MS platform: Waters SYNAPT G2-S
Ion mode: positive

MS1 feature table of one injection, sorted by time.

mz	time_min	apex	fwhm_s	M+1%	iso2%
360.361	8.54	1.3e3	20	-	-
181.072	8.54	4.0e2	84	-	-
235.206	8.54	3.7e2	59	-	-
313.234	8.60	1.6e3	25	-	-
269.208	8.60	1.5e3	23	-	-
124.965	8.60	1.1e3	120	-	-
105.034	8.60	1.1e3	25	-	-
383.307	8.60	6.7e2	36	-	-
379.246	8.60	5.8e2	20	-	-
219.174	8.68	1.4e3	16	-	-
605.383	8.68	1.1e3	23	-	-
561.359	8.68	9.3e2	16	-	-
473.306	8.68	7.4e2	25	-	-
385.178	8.68	4.7e2	56	-	-
395.241	8.68	4.6e2	28	-	-
311.198	8.68	3.5e2	28	-	-
162.907	8.68	2.7e2	56	-	-
683.405	8.74	1.8e3	20	67	-
625.359	8.74	1.5e3	20	-	-
420.879	8.74	3.2e2	20	-	-
190.099	8.74	2.3e2	40	-	-
581.329	8.82	1.1e3	28	-	-
319.224	8.82	9.0e2	23	-	-
317.118	8.82	6.6e2	36	-	-
156.042	8.82	4.8e2	56	-	-
333.238	8.82	2.3e2	45	-	-
349.233	8.88	6.1e2	16	-	-
345.237	8.88	5.1e2	60	-	-
663.451	8.94	7.3e2	40	-	-
157.084	8.94	5.0e2	132	-	-
683.430	9.01	1.9e3	12	-	-
550.430	9.01	1.6e3	20	36	-
685.432	9.01	1.3e3	23	54	-
701.402	9.01	3.8e2	28	-	-
232.896	9.01	3.4e2	25	-	-
229.068	9.01	1.8e2	25	-	-
282.278	9.07	1.3e3	28	-	-
363.249	9.07	1.3e3	16	-	-
114.092	9.07	3.8e2	71	-	-
172.153	9.07	3.2e2	49	-	-
132.055	9.07	2.3e2	23	-	-
300.806	9.07	2.2e2	28	-	-
343.221	9.15	7.3e2	41	-	-
321.239	9.15	6.8e2	45	-	-
164.930	9.15	2.9e2	52	-	-
456.835	9.15	2.7e2	25	-	-
399.212	9.21	1.0e3	20	-	-
307.224	9.21	6.7e2	28	-	-
311.125	9.21	6.0e2	65	-	-
429.239	9.21	4.2e2	72	-	-
304.299	9.21	4.0e2	123	-	-
305.245	9.29	1.3e3	28	-	-
242.847	9.29	7.0e2	76	-	-
677.477	9.29	6.3e2	12	-	-
622.468	9.29	4.9e2	33	-	-
374.302	9.29	4.3e2	25	-	-
335.219	9.29	4.0e2	68	-	-
389.265	9.29	3.8e2	36	-	-
343.173	9.29	3.5e2	81	-	-
284.813	9.29	3.0e2	68	-	-
664.513	9.29	2.9e2	28	-	-
100.076	9.29	2.6e2	16	-	-
284.332	9.29	2.6e2	36	-	-
195.087	9.29	2.5e2	56	-	-
221.163	9.29	2.4e2	36	-	-
141.068	9.29	2.3e2	20	-	-
187.126	9.35	1.3e3	136	-	-
114.067	9.35	9.7e2	84	-	-
220.111	9.35	7.8e2	64	-	-
686.199	9.35	7.1e2	23	-	-
128.954	9.35	6.9e2	104	-	-
575.409	9.35	4.9e2	36	-	-
346.788	9.35	4.9e2	84	-	-
258.821	9.35	4.0e2	36	-	-
103.075	9.35	3.3e2	172	-	-
199.181	9.41	1.2e3	71	-	-
487.356	9.41	1.2e3	23	38	-
230.248	9.41	8.5e2	104	-	-
531.383	9.41	8.5e2	28	-	-
338.341	9.41	6.3e2	33	-	-
524.824	9.41	5.5e2	44	-	-
221.115	9.41	4.1e2	84	-	-
136.048	9.41	3.9e2	159	-	-
592.816	9.41	3.7e2	28	-	-
193.131	9.41	3.6e2	41	-	-
217.082	9.41	3.5e2	64	-	-
244.844	9.41	3.4e2	76	-	-
190.110	9.41	3.4e2	32	-	-
152.022	9.41	2.5e2	25	-	-
327.229	9.48	1.8e3	20	-	-
373.231	9.48	1.4e3	16	-	-
213.146	9.48	1.4e3	36	-	-
487.359	9.48	1.2e3	32	38	-
271.187	9.48	1.0e3	231	-	-
233.077	9.48	9.5e2	28	-	-
285.203	9.48	7.8e2	76	-	-
293.172	9.48	7.2e2	25	-	-
705.126	9.48	7.2e2	28	57	-
319.260	9.48	6.8e2	28	-	-
125.071	9.48	6.7e2	23	-	-
